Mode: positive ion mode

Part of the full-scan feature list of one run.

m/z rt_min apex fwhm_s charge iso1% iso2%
280.027 3.90 5.1e0 5 - - -
130.965 3.91 3.9e1 4 - - -
385.129 3.91 2.7e1 3 - - -
202.955 3.91 9.1e0 5 - - -
662.063 3.92 1.9e1 4 - - -
706.088 3.92 1.3e1 2 - - -
114.078 3.93 4.1e0 4 - - -
145.932 3.94 1.2e1 5 - - -
186.957 3.95 4.2e1 3 - - -
169.983 3.96 1.6e1 5 - - -
461.244 3.96 1.2e1 5 - - -
448.102 3.96 4.1e0 4 - - -
758.210 3.97 3.0e1 3 - - -
175.150 3.97 3.0e1 3 - - -
111.979 3.97 1.5e1 6 - - -
159.964 3.97 9.1e0 4 - - -
115.965 3.98 1.1e1 9 - - -
334.147 3.99 1.5e1 2 - - -
129.954 3.99 3.0e0 4 - - -
171.999 4.00 1.6e1 4 - - -
112.015 4.00 1.2e1 6 - - -
147.043 4.00 9.1e0 8 - - -
143.958 4.00 8.1e0 7 - - -
545.242 4.01 5.1e0 3 - - -
191.145 4.02 4.2e1 3 - - -
443.149 4.02 3.4e1 3 - - -
142.968 4.02 4.1e0 3 - - -
437.235 4.04 3.3e1 3 - - -
158.006 4.04 1.6e1 4 - - -
391.287 4.04 4.1e0 2 - - -
664.068 4.05 3.7e1 4 - - -
433.116 4.06 3.8e1 4 - - -
618.062 4.06 3.5e1 3 - - -
452.231 4.06 3.2e1 2 - - -
503.185 4.07 1.6e1 3 - - -
111.984 4.07 1.4e1 6 - - -
186.957 4.08 3.2e1 4 - - -
305.179 4.09 6.7e0 2 - - -
139.989 4.09 6.1e0 4 - - -
843.099 4.11 1.6e1 3 - - -
111.987 4.12 1.6e1 3 - - -
110.017 4.12 1.1e1 8 - - -
1066.144 4.13 1.7e1 3 - - -
100.512 4.13 1.2e1 3 - - -
691.642 4.14 1.6e1 3 - - -
143.961 4.14 1.1e1 3 - - -
117.934 4.14 1.0e1 7 - - -
1185.212 4.15 2.8e1 3 - - -
331.558 4.15 1.8e1 5 - - -
1151.299 4.16 2.2e1 3 - - -
597.162 4.16 1.4e1 6 - - -
171.992 4.16 1.4e1 2 - - -
169.977 4.19 1.0e1 3 - - -
182.987 4.19 9.5e0 4 - - -
757.214 4.21 2.8e1 2 - - -
177.053 4.21 1.4e1 3 - - -
114.974 4.21 1.3e1 7 - - -
184.985 4.21 9.3e0 3 - - -
111.518 4.22 7.1e0 3 - - -
112.958 4.23 1.2e1 5 - - -
186.959 4.24 4.1e1 8 - - -
158.002 4.24 1.4e1 5 - - -
139.992 4.24 6.5e0 4 - - -
112.517 4.25 4.1e0 6 - - -
1190.321 4.28 2.1e1 3 - - -
633.128 4.29 3.7e1 6 - - -
595.742 4.29 3.7e1 3 - - -
946.166 4.29 2.4e1 4 - - -
614.125 4.29 1.8e1 3 - - -
649.571 4.29 1.8e1 4 - - -
325.546 4.29 1.4e1 3 - - -
1060.551 4.29 1.2e1 4 - - -
540.581 4.29 1.0e1 4 - - -
130.009 4.29 7.1e0 5 - - -
1807.446 4.29 5.1e0 5 - - -
918.377 4.30 9.1e0 6 - - -
694.092 4.30 2.2e1 3 - - -
531.048 4.30 1.2e1 3 - - -
374.239 4.30 8.1e0 3 - - -
149.957 4.32 6.1e0 7 - - -
518.191 4.33 4.1e0 4 - - -
186.956 4.35 3.9e1 4 - - -
182.975 4.35 1.4e1 5 - - -
110.018 4.35 1.1e1 5 - - -
112.018 4.36 1.9e1 10 - - -
594.159 4.37 6.5e0 5 - - -
105.033 4.38 3.4e1 3 - - -
407.053 4.38 2.7e1 3 - - -
149.962 4.38 5.1e0 6 - - -
813.121 4.39 3.1e1 4 - - -
202.093 4.39 3.0e1 3 - - -
339.071 4.39 1.9e1 8 - - -
449.102 4.39 9.1e0 4 - - -
773.194 4.40 2.2e1 4 - - -
785.186 4.40 1.6e1 5 - - -
841.129 4.41 4.2e1 3 - - -
626.982 4.41 3.8e1 3 - - -
1304.259 4.41 3.7e1 2 - - -
801.180 4.41 2.9e1 4 - - -
1434.278 4.41 2.0e1 3 - - -
